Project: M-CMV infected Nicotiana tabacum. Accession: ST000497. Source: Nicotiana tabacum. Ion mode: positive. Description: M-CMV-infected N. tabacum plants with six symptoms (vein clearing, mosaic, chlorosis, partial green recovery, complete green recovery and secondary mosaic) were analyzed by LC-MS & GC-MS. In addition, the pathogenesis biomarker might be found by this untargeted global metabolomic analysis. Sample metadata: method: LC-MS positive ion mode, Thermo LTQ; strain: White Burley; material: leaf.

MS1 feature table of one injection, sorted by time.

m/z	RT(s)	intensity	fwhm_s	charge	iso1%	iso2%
913.5	334	1.4e4	4	-	-	-
827.0	334	1.4e4	4	-	-	-
958.4	335	6.2e4	4	-	-	-
716.6	335	4.5e4	2	-	-	-
904.8	335	3.4e4	8	-	-	-
848.8	335	2.2e4	5	-	-	-
604.5	335	1.3e4	2	-	-	-
688.5	335	1.2e4	3	-	-	-
303.4	335	5.6e4	2	-	-	-
628.2	335	5.0e4	3	-	-	-
896.0	335	2.0e4	4	-	-	-
949.0	335	1.9e4	2	-	-	-
286.5	335	1.9e4	3	-	-	-
850.9	335	1.8e4	4	-	-	-
393.5	335	1.7e4	4	-	-	-
833.9	335	1.5e4	6	-	-	-
294.9	335	1.5e4	2	-	-	-
626.3	335	1.5e4	5	-	-	-
285.3	335	1.5e4	2	-	-	-
392.3	335	1.4e4	2	-	-	-
811.7	335	1.3e4	8	-	-	-
160.4	335	1.3e4	5	-	-	-
786.7	335	1.3e4	5	-	-	-
407.5	335	1.3e4	3	-	-	-
901.9	335	1.2e4	4	-	-	-
394.4	335	1.2e4	2	-	-	-
207.3	335	1.1e4	5	-	-	-
898.8	335	1.1e4	5	-	-	-
348.3	335	1.1e4	5	-	-	-
890.7	336	4.4e4	4	1	38	-
299.3	336	3.1e4	4	-	-	-
914.1	336	2.9e4	5	-	-	-
881.8	336	2.6e4	5	1	63	-
839.6	336	2.4e4	8	-	-	-
845.9	336	2.0e4	3	-	-	-
918.5	336	1.8e4	2	-	-	-
816.7	336	1.8e4	9	-	-	-
828.7	336	1.7e4	5	-	-	-
924.1	336	1.7e4	5	-	-	-
612.4	336	1.6e4	4	1	46	-
